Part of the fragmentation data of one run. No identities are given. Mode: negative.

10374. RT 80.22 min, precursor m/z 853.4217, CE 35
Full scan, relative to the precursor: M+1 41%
mz[478.468] = 12
mz[718.599] = 10
mz[720.345] = 11
mz[732.388] = 17
mz[735.687] = 12
mz[736.393] = 35
mz[738.378] = 11
mz[749.743] = 10
mz[764.479] = 71
mz[767.324] = 12
mz[774.537] = 25
mz[776.440] = 31
mz[792.361] = 37
mz[794.336] = 33
mz[808.150] = 53
mz[818.259] = 22
mz[835.104] = 11
mz[836.424] = 100

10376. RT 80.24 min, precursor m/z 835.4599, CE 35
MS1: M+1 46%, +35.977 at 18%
mz[260.242] = 39
mz[303.158] = 10
mz[321.197] = 80
mz[345.290] = 4
mz[539.368] = 5
mz[540.476] = 6
mz[583.204] = 3
mz[655.621] = 3
mz[675.405] = 6
mz[684.774] = 3
mz[769.581] = 3
mz[773.495] = 18
mz[775.360] = 31
mz[777.586] = 4
mz[788.677] = 3
mz[791.362] = 6
mz[805.464] = 5
mz[817.414] = 100

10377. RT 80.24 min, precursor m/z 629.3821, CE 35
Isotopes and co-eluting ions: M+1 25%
mz[199.184] = 60
mz[279.338] = 100
mz[413.480] = 5
mz[447.345] = 53
mz[485.057] = 4
mz[492.075] = 4
mz[543.076] = 2
mz[545.223] = 4
mz[552.359] = 2
mz[569.422] = 8
mz[583.445] = 8
mz[594.391] = 4
mz[601.541] = 2
mz[609.225] = 4
mz[611.163] = 9

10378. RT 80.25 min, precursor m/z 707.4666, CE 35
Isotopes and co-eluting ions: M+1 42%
mz[277.247] = 64
mz[278.215] = 3
mz[279.247] = 100
mz[429.276] = 3
mz[445.157] = 12
mz[447.382] = 10
mz[475.579] = 5
mz[495.225] = 11
mz[496.417] = 5
mz[555.602] = 4
mz[623.236] = 3
mz[628.964] = 3
mz[635.563] = 3
mz[661.364] = 5
mz[662.557] = 3
mz[663.246] = 6
mz[675.129] = 3
mz[688.009] = 4

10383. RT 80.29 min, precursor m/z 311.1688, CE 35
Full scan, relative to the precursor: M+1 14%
mz[170.049] = 5
mz[183.020] = 100
mz[183.959] = 8
mz[197.041] = 4
mz[198.066] = 9
mz[211.215] = 3
mz[213.116] = 3
mz[225.081] = 2
mz[247.256] = 7
mz[248.805] = 2
mz[253.209] = 2
mz[265.170] = 4
mz[267.265] = 6
mz[283.229] = 3
mz[293.272] = 27

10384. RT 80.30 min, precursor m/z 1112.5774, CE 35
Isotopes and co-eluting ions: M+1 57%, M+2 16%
mz[626.439] = 68
mz[841.921] = 40
mz[915.206] = 23
mz[926.558] = 47
mz[951.728] = 40
mz[983.360] = 100
mz[1032.104] = 48
mz[1050.947] = 42
mz[1061.679] = 22
mz[1068.149] = 39
mz[1092.030] = 20
mz[1094.520] = 23
mz[1098.893] = 25

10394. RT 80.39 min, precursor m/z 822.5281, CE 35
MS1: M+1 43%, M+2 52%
mz[762.494] = 100

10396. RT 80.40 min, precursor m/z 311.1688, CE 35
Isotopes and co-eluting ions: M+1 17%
mz[170.012] = 5
mz[171.079] = 2
mz[183.006] = 100
mz[183.968] = 12
mz[197.136] = 13
mz[198.015] = 12
mz[211.119] = 5
mz[239.022] = 4
mz[247.188] = 6
mz[248.249] = 3
mz[249.280] = 5
mz[267.174] = 6
mz[275.091] = 2
mz[293.294] = 25

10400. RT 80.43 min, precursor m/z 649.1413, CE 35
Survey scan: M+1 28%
mz[299.062] = 4
mz[428.085] = 2
mz[479.285] = 5
mz[484.952] = 3
mz[505.195] = 3
mz[531.244] = 2
mz[564.138] = 6
mz[575.412] = 2
mz[603.214] = 2
mz[605.143] = 100
mz[612.598] = 5
mz[630.103] = 5
mz[631.098] = 6

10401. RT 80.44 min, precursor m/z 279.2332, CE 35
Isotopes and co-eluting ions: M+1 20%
mz[136.937] = 2
mz[165.085] = 3
mz[176.797] = 2
mz[205.132] = 2
mz[213.055] = 3
mz[218.944] = 2
mz[231.169] = 3
mz[233.005] = 3
mz[235.265] = 6
mz[236.253] = 3
mz[259.260] = 16
mz[261.160] = 100
mz[262.979] = 16

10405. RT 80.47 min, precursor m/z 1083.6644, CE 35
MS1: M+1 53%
mz[562.524] = 43
mz[564.387] = 32
mz[567.332] = 37
mz[695.207] = 25
mz[750.976] = 21
mz[752.614] = 44
mz[983.188] = 100
mz[991.291] = 79
mz[1000.192] = 53

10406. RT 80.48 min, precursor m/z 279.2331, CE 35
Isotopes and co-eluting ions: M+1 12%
mz[96.878] = 2
mz[207.254] = 6
mz[235.199] = 8
mz[236.030] = 2
mz[251.103] = 3
mz[259.171] = 4
mz[261.272] = 100
mz[263.194] = 5

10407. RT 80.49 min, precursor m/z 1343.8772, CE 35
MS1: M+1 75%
mz[845.849] = 42
mz[891.743] = 65
mz[1201.994] = 73
mz[1213.249] = 100
mz[1320.522] = 39

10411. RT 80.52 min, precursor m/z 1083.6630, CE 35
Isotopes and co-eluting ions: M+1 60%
mz[411.505] = 22
mz[432.301] = 35
mz[504.573] = 25
mz[563.170] = 100
mz[564.220] = 12
mz[719.368] = 14
mz[871.544] = 12
mz[995.192] = 20
mz[1005.605] = 12
mz[1010.786] = 11
mz[1011.703] = 39
mz[1023.310] = 12
mz[1065.442] = 52

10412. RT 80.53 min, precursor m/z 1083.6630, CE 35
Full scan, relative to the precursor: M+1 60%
mz[401.375] = 43
mz[455.203] = 20
mz[565.072] = 23
mz[605.321] = 21
mz[620.520] = 25
mz[866.638] = 85
mz[900.019] = 82
mz[979.919] = 36
mz[1066.194] = 100

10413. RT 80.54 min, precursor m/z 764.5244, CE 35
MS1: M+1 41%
mz[261.313] = 3
mz[277.250] = 64
mz[279.261] = 100
mz[434.379] = 2
mz[486.345] = 3
mz[502.370] = 16
mz[504.266] = 13
mz[510.977] = 3
mz[513.105] = 3
mz[689.964] = 3
mz[701.483] = 3
mz[718.669] = 4
mz[741.387] = 2

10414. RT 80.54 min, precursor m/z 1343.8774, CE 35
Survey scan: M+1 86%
mz[1013.674] = 24
mz[1299.844] = 100

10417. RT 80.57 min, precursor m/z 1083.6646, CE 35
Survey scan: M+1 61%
mz[564.179] = 100
mz[936.971] = 25
mz[939.944] = 14
mz[956.124] = 85
mz[1004.484] = 38
mz[1065.738] = 40

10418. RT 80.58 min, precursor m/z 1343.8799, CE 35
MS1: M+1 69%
mz[1103.581] = 47
mz[1118.627] = 97
mz[1152.731] = 57
mz[1257.940] = 100
mz[1326.187] = 82

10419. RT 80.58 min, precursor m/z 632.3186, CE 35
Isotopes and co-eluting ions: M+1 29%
mz[270.957] = 5
mz[279.240] = 13
mz[280.290] = 6
mz[434.519] = 8
mz[479.073] = 11
mz[479.776] = 6
mz[500.917] = 18
mz[518.084] = 10
mz[548.408] = 11
mz[564.300] = 74
mz[571.954] = 100
mz[572.685] = 4
mz[588.593] = 11
mz[600.285] = 11
mz[614.530] = 6
mz[618.111] = 6

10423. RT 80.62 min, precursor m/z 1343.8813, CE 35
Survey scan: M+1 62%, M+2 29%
mz[605.494] = 100
mz[1313.654] = 98
mz[1316.034] = 44
mz[1326.310] = 26

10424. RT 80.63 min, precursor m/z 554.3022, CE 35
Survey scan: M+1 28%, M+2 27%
mz[279.084] = 2
mz[504.321] = 100
mz[508.207] = 3
mz[535.584] = 7

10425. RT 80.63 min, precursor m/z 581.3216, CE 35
mz[168.802] = 4
mz[269.010] = 7
mz[271.224] = 3
mz[281.077] = 9
mz[319.107] = 4
mz[331.110] = 9
mz[381.063] = 16
mz[421.091] = 3
mz[459.783] = 5
mz[495.151] = 4
mz[504.237] = 100
mz[513.206] = 3
mz[521.846] = 8
mz[529.467] = 3
mz[535.633] = 3
mz[536.398] = 3
mz[548.491] = 7
mz[563.470] = 7

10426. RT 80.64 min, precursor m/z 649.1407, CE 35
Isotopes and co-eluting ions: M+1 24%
mz[347.316] = 3
mz[381.186] = 2
mz[504.290] = 7
mz[564.226] = 16
mz[565.314] = 7
mz[603.278] = 9
mz[605.221] = 100
mz[630.633] = 2

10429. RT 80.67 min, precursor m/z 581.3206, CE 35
mz[227.089] = 5
mz[253.252] = 6
mz[269.004] = 6
mz[279.229] = 11
mz[281.141] = 16
mz[318.854] = 5
mz[330.985] = 12
mz[380.995] = 15
mz[401.318] = 11
mz[431.162] = 8
mz[504.302] = 100
mz[535.010] = 6
mz[537.273] = 23
mz[539.077] = 9
mz[547.688] = 6
mz[550.383] = 12
mz[562.651] = 5
mz[563.464] = 25

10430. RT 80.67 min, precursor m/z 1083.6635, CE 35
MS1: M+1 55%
mz[566.258] = 56
mz[611.027] = 91
mz[854.985] = 34
mz[960.761] = 67
mz[1009.601] = 27
mz[1041.089] = 45
mz[1041.867] = 100

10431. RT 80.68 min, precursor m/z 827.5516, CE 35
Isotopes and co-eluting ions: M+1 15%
mz[279.294] = 4
mz[395.388] = 4
mz[549.523] = 4
mz[693.040] = 2
mz[699.552] = 6
mz[763.054] = 16
mz[765.606] = 6
mz[766.803] = 24
mz[767.497] = 100
mz[782.890] = 2
mz[791.388] = 4
mz[809.295] = 3

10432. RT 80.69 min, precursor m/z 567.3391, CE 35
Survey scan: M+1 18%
mz[504.361] = 8
mz[505.311] = 20
mz[506.272] = 46
mz[507.384] = 100
mz[508.581] = 4
mz[509.515] = 2
mz[549.808] = 2

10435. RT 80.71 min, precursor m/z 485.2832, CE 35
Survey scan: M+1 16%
mz[264.176] = 3
mz[280.085] = 47
mz[281.204] = 6
mz[386.226] = 7
mz[413.331] = 7
mz[421.456] = 39
mz[422.411] = 21
mz[423.400] = 2
mz[428.332] = 24
mz[429.264] = 32
mz[430.384] = 9
mz[449.157] = 3
mz[452.548] = 3
mz[455.501] = 4
mz[467.373] = 7
mz[469.326] = 100
mz[470.297] = 56
mz[471.268] = 5

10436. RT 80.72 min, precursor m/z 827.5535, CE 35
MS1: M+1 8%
mz[379.458] = 2
mz[504.310] = 3
mz[647.961] = 2
mz[743.245] = 3
mz[744.481] = 4
mz[758.721] = 3
mz[763.057] = 6
mz[765.336] = 10
mz[766.690] = 24
mz[767.570] = 100
mz[781.155] = 8
mz[781.821] = 3
mz[782.909] = 4

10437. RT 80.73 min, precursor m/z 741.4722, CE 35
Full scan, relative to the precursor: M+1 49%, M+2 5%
mz[277.172] = 16
mz[280.345] = 4
mz[281.135] = 3
mz[413.301] = 4
mz[505.303] = 100

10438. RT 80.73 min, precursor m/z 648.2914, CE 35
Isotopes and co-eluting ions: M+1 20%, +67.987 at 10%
mz[242.291] = 2
mz[279.135] = 6
mz[285.024] = 5
mz[349.164] = 2
mz[448.442] = 2
mz[466.061] = 4
mz[500.207] = 3
mz[502.219] = 3
mz[504.396] = 38
mz[529.089] = 3
mz[556.179] = 7
mz[564.146] = 100
mz[588.230] = 30
mz[590.000] = 5
mz[603.614] = 10
mz[614.504] = 4
mz[630.005] = 7

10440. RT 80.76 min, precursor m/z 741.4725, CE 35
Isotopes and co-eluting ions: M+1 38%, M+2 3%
mz[277.262] = 13
mz[278.823] = 3
mz[280.312] = 4
mz[413.093] = 5
mz[483.586] = 6
mz[487.278] = 2
mz[505.286] = 100
mz[590.878] = 2
mz[695.120] = 4

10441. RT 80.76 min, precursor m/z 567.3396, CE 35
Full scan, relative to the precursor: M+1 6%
mz[438.768] = 3
mz[493.292] = 3
mz[505.451] = 15
mz[507.127] = 100
mz[508.011] = 5
mz[509.909] = 2
mz[521.241] = 5
mz[523.585] = 3
mz[549.307] = 7

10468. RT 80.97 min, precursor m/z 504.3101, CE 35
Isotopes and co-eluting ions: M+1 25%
mz[279.233] = 100

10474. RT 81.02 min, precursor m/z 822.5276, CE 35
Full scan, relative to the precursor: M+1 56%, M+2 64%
mz[627.357] = 2
mz[762.460] = 100

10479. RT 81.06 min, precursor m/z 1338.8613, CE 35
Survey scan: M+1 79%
mz[1276.782] = 100

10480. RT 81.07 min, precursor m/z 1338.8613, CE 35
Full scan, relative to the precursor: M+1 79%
mz[473.238] = 56
mz[578.453] = 87
mz[890.252] = 100
mz[1009.318] = 75

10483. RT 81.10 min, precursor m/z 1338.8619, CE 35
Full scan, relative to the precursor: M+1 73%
mz[1188.706] = 65
mz[1301.414] = 100

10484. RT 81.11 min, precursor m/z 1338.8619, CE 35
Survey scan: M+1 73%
mz[559.633] = 76
mz[781.462] = 100
mz[1045.429] = 82
mz[1321.885] = 65

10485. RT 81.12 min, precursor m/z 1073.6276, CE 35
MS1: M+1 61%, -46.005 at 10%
mz[622.205] = 98
mz[742.258] = 25
mz[968.612] = 100
mz[1011.762] = 27
mz[1054.744] = 31

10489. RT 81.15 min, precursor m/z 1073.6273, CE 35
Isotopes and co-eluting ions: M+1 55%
mz[703.210] = 51
mz[1029.098] = 100
mz[1055.734] = 95

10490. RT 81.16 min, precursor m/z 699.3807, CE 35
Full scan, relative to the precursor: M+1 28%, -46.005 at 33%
mz[279.261] = 5
mz[397.224] = 7
mz[415.437] = 3
mz[439.190] = 3
mz[540.753] = 3
mz[631.339] = 2
mz[652.412] = 7
mz[653.227] = 100
mz[681.616] = 8

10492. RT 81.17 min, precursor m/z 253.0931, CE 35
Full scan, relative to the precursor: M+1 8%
mz[84.909] = 2
mz[86.995] = 4
mz[88.879] = 24
mz[101.019] = 28
mz[113.049] = 49
mz[119.106] = 17
mz[125.053] = 3
mz[130.883] = 10
mz[143.006] = 36
mz[148.981] = 7
mz[160.893] = 100
mz[167.170] = 2
mz[178.982] = 40
mz[235.052] = 3

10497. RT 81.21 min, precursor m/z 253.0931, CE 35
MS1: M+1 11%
mz[85.112] = 6
mz[88.960] = 18
mz[101.005] = 28
mz[112.917] = 40
mz[119.049] = 20
mz[130.929] = 5
mz[143.053] = 31
mz[149.059] = 7
mz[160.914] = 100
mz[178.984] = 52
mz[209.146] = 6
mz[225.188] = 2
mz[235.120] = 4

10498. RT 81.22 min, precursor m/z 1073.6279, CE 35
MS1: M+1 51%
mz[397.474] = 29
mz[638.082] = 17
mz[839.700] = 38
mz[945.420] = 43
mz[1027.836] = 100
mz[1050.496] = 41
mz[1053.794] = 47
mz[1056.388] = 23

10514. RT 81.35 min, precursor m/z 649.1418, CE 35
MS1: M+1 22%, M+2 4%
mz[267.229] = 3
mz[441.197] = 3
mz[476.395] = 2
mz[479.254] = 3
mz[545.774] = 3
mz[580.684] = 6
mz[588.582] = 2
mz[589.365] = 3
mz[602.336] = 4
mz[602.958] = 4
mz[605.290] = 100
mz[607.016] = 2
mz[631.297] = 3

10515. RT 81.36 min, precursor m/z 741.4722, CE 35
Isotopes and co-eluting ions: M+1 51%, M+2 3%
mz[255.170] = 4
mz[279.237] = 6
mz[280.288] = 3
mz[483.493] = 4
mz[505.405] = 100
mz[653.324] = 2
mz[657.315] = 2

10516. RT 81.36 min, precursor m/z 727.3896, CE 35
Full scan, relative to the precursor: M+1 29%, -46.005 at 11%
mz[257.319] = 27
mz[347.261] = 19
mz[367.438] = 33
mz[424.918] = 40
mz[450.506] = 26
mz[452.387] = 20
mz[459.344] = 20
mz[481.117] = 17
mz[494.995] = 19
mz[501.417] = 16
mz[642.378] = 24
mz[663.186] = 100
mz[666.115] = 17
mz[667.031] = 28
mz[691.382] = 24
mz[699.786] = 18
mz[708.158] = 19
mz[709.536] = 33

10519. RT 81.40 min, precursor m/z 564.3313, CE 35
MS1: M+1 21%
mz[269.128] = 13
mz[270.145] = 11
mz[271.025] = 2
mz[432.151] = 4
mz[433.193] = 2
mz[504.263] = 100
mz[519.323] = 2

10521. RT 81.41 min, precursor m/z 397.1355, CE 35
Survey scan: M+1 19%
mz[125.062] = 17
mz[143.125] = 32
mz[160.925] = 33
mz[216.908] = 19
mz[221.149] = 26
mz[235.227] = 89
mz[237.121] = 13
mz[253.303] = 15
mz[265.160] = 16
mz[277.187] = 32
mz[286.949] = 39
mz[319.099] = 17
mz[323.141] = 25
mz[329.217] = 11
mz[353.023] = 43
mz[355.305] = 18
mz[361.166] = 72
mz[379.402] = 100

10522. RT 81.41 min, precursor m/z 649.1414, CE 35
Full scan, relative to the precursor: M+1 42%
mz[381.285] = 2
mz[431.651] = 2
mz[442.254] = 2
mz[462.481] = 3
mz[475.462] = 3
mz[481.471] = 2
mz[505.317] = 4
mz[581.743] = 3
mz[588.411] = 6
mz[591.634] = 4
mz[605.236] = 100
mz[607.511] = 3
mz[617.390] = 2
mz[630.347] = 5

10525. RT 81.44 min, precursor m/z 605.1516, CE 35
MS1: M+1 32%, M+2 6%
mz[269.068] = 100
mz[311.001] = 4
mz[443.321] = 4
mz[473.171] = 34
mz[545.182] = 37
mz[563.164] = 68

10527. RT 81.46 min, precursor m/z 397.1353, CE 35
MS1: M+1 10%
mz[161.056] = 22
mz[198.993] = 9
mz[217.022] = 14
mz[221.075] = 17
mz[235.113] = 100
mz[236.918] = 8
mz[263.036] = 16
mz[277.076] = 23
mz[287.106] = 13
mz[305.174] = 17
mz[317.134] = 11
mz[323.154] = 37
mz[337.221] = 9
mz[351.182] = 15
mz[353.280] = 36
mz[361.200] = 62
mz[378.671] = 22
mz[379.369] = 68

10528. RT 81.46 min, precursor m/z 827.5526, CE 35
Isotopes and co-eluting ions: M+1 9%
mz[279.252] = 2
mz[283.310] = 2
mz[763.033] = 5
mz[765.832] = 5
mz[766.534] = 13
mz[767.438] = 100
mz[783.229] = 4

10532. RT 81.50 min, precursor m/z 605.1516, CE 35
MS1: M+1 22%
mz[269.139] = 100
mz[293.140] = 2
mz[311.160] = 7
mz[443.301] = 4
mz[473.247] = 32
mz[545.284] = 33
mz[563.182] = 60

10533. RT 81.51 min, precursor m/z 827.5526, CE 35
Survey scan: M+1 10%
mz[647.286] = 2
mz[739.529] = 5
mz[749.231] = 3
mz[753.313] = 2
mz[763.030] = 10
mz[765.588] = 11
mz[766.817] = 29
mz[767.542] = 100
mz[783.142] = 9
mz[795.642] = 4

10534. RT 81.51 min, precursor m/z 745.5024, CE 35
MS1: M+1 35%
mz[253.742] = 4
mz[255.311] = 65
mz[256.257] = 32
mz[279.301] = 100
mz[415.417] = 32
mz[416.310] = 11
mz[484.531] = 8
mz[489.289] = 6
mz[490.309] = 3
mz[507.325] = 18
mz[508.297] = 8
mz[509.268] = 13
mz[510.372] = 12
mz[656.495] = 6
mz[660.118] = 9
mz[682.048] = 38
mz[699.667] = 4
mz[700.655] = 4

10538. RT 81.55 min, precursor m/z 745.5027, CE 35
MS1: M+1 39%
mz[255.247] = 86
mz[256.202] = 23
mz[279.308] = 100
mz[391.250] = 5
mz[415.091] = 18
mz[416.258] = 22
mz[465.302] = 7
mz[483.485] = 12
mz[489.447] = 9
mz[490.585] = 6
mz[507.505] = 17
mz[508.316] = 9
mz[510.290] = 32
mz[682.119] = 21
mz[686.548] = 8
mz[700.090] = 12
mz[701.818] = 6
mz[726.089] = 6

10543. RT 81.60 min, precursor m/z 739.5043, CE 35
mz[279.209] = 100
mz[445.369] = 2
mz[447.527] = 8
mz[459.439] = 11
mz[471.312] = 4
mz[477.380] = 7
mz[486.353] = 2
mz[501.209] = 27
mz[545.062] = 28
mz[631.067] = 9
mz[640.965] = 4
mz[645.874] = 3
mz[653.699] = 3
mz[655.587] = 2
mz[672.969] = 3
mz[679.406] = 3
mz[693.344] = 4
mz[721.594] = 7

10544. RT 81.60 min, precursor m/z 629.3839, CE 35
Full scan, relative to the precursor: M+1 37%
mz[199.143] = 88
mz[279.253] = 100
mz[331.221] = 2
mz[367.107] = 4
mz[403.260] = 3
mz[415.120] = 3
mz[431.503] = 4
mz[447.346] = 43
mz[463.023] = 5
mz[467.435] = 5
mz[539.880] = 2
mz[544.970] = 2
mz[548.247] = 9
mz[554.999] = 3
mz[582.379] = 5
mz[583.595] = 5
mz[585.519] = 8

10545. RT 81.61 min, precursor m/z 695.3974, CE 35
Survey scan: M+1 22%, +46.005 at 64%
mz[211.219] = 5
mz[253.123] = 5
mz[265.049] = 7
mz[419.245] = 12
mz[429.270] = 6
mz[439.320] = 4
mz[441.498] = 7
mz[447.279] = 3
mz[461.237] = 6
mz[463.214] = 14
mz[493.142] = 6
mz[537.577] = 9
mz[538.261] = 4
mz[607.496] = 3
mz[631.041] = 100
mz[635.259] = 6
mz[651.212] = 10
mz[677.361] = 17

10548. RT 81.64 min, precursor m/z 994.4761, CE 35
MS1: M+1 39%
mz[310.090] = 6
mz[392.366] = 8
mz[436.282] = 5
mz[672.504] = 8
mz[685.536] = 8
mz[690.264] = 5
mz[716.546] = 6
mz[808.065] = 5
mz[819.440] = 5
mz[832.061] = 9
mz[850.396] = 29
mz[868.443] = 10
mz[875.710] = 17
mz[896.458] = 8
mz[907.275] = 21
mz[932.346] = 73
mz[950.422] = 78
mz[976.412] = 100

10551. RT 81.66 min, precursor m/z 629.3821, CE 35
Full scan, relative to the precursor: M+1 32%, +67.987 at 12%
mz[199.168] = 74
mz[267.087] = 5
mz[279.261] = 100
mz[367.219] = 3
mz[403.262] = 5
mz[415.144] = 2
mz[443.142] = 5
mz[447.315] = 47
mz[539.233] = 3
mz[549.177] = 4
mz[583.175] = 3
mz[585.414] = 8
mz[586.226] = 11
mz[590.061] = 4
mz[606.170] = 13
mz[610.019] = 4
mz[611.429] = 13
mz[612.595] = 2

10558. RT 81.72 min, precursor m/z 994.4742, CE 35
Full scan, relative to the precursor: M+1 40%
mz[410.169] = 12
mz[460.290] = 13
mz[628.021] = 6
mz[654.762] = 8
mz[716.209] = 16
mz[832.142] = 6
mz[847.883] = 8
mz[850.316] = 16
mz[875.380] = 9
mz[878.561] = 6
mz[907.511] = 28
mz[932.491] = 42
mz[934.160] = 6
mz[950.495] = 71
mz[951.390] = 8
mz[958.360] = 6
mz[975.990] = 33
mz[976.653] = 100

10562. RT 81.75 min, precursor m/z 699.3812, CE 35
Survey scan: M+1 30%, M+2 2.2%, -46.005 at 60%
mz[361.366] = 8
mz[382.914] = 4
mz[397.225] = 14
mz[413.842] = 6
mz[447.363] = 4
mz[471.512] = 5
mz[474.212] = 5
mz[540.706] = 9
mz[603.314] = 4
mz[621.622] = 9
mz[637.435] = 10
mz[640.574] = 4
mz[647.731] = 4
mz[653.078] = 100
mz[671.269] = 5
mz[679.018] = 4
mz[680.333] = 4
mz[681.386] = 24

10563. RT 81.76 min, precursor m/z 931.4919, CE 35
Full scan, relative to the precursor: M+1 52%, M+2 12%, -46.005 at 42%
mz[300.336] = 64
mz[367.173] = 31
mz[550.931] = 42
mz[560.574] = 75
mz[605.165] = 100
mz[630.789] = 69
mz[655.403] = 94
mz[747.631] = 40
mz[895.209] = 25
mz[911.253] = 55
mz[913.711] = 57
mz[917.591] = 71

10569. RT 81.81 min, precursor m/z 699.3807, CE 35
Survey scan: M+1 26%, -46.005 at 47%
mz[239.002] = 4
mz[397.174] = 9
mz[400.900] = 10
mz[410.424] = 4
mz[463.384] = 7
mz[483.758] = 7
mz[505.558] = 4
mz[555.089] = 7
mz[613.307] = 4
mz[641.289] = 4
mz[641.890] = 5
mz[643.617] = 8
mz[653.266] = 100
mz[655.380] = 4
mz[678.462] = 7
mz[681.485] = 6
mz[684.046] = 7
mz[694.062] = 13

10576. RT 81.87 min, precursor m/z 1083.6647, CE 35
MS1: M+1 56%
mz[563.476] = 69
mz[564.092] = 25
mz[564.736] = 20
mz[566.055] = 50
mz[753.817] = 22
mz[760.828] = 48
mz[804.097] = 50
mz[975.456] = 20
mz[977.866] = 69
mz[1021.521] = 45
mz[1047.254] = 20
mz[1062.967] = 20
mz[1065.183] = 100

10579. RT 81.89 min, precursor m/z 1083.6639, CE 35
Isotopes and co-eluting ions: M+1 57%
mz[468.806] = 51
mz[533.366] = 27
mz[563.470] = 38
mz[564.192] = 33
mz[704.964] = 61
mz[739.433] = 100
mz[750.470] = 47
mz[764.735] = 12
mz[823.463] = 44
mz[830.610] = 50
mz[954.925] = 58
mz[994.735] = 24
mz[1003.222] = 47
mz[1023.077] = 18
mz[1036.739] = 68

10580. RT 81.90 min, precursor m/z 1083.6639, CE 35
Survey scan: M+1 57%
mz[459.213] = 12
mz[464.137] = 16
mz[563.155] = 100
mz[567.442] = 41
mz[869.864] = 30
mz[890.175] = 31
mz[1052.506] = 53

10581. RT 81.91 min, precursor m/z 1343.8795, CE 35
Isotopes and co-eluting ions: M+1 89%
mz[1013.805] = 100

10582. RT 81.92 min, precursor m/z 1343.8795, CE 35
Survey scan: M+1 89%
mz[826.968] = 100
mz[965.402] = 40
mz[1240.950] = 50
mz[1254.700] = 45

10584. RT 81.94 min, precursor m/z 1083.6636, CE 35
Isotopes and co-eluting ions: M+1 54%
mz[563.212] = 67
mz[564.488] = 27
mz[568.244] = 14
mz[694.385] = 12
mz[781.991] = 12
mz[979.864] = 11
mz[1000.116] = 9
mz[1038.406] = 100
mz[1039.978] = 34
mz[1069.355] = 32

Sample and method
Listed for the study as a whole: Petroselinum crispum, blank sample
Mass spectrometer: LTQ-FT (Thermo Fisher Scientific)
Sample: treatment: greenhouse grown, 34S labeled; organism: Petroselinum crispum; cultivar: Paramount; tissue: shoot
Title: LC-MS analysis of parsley
Repository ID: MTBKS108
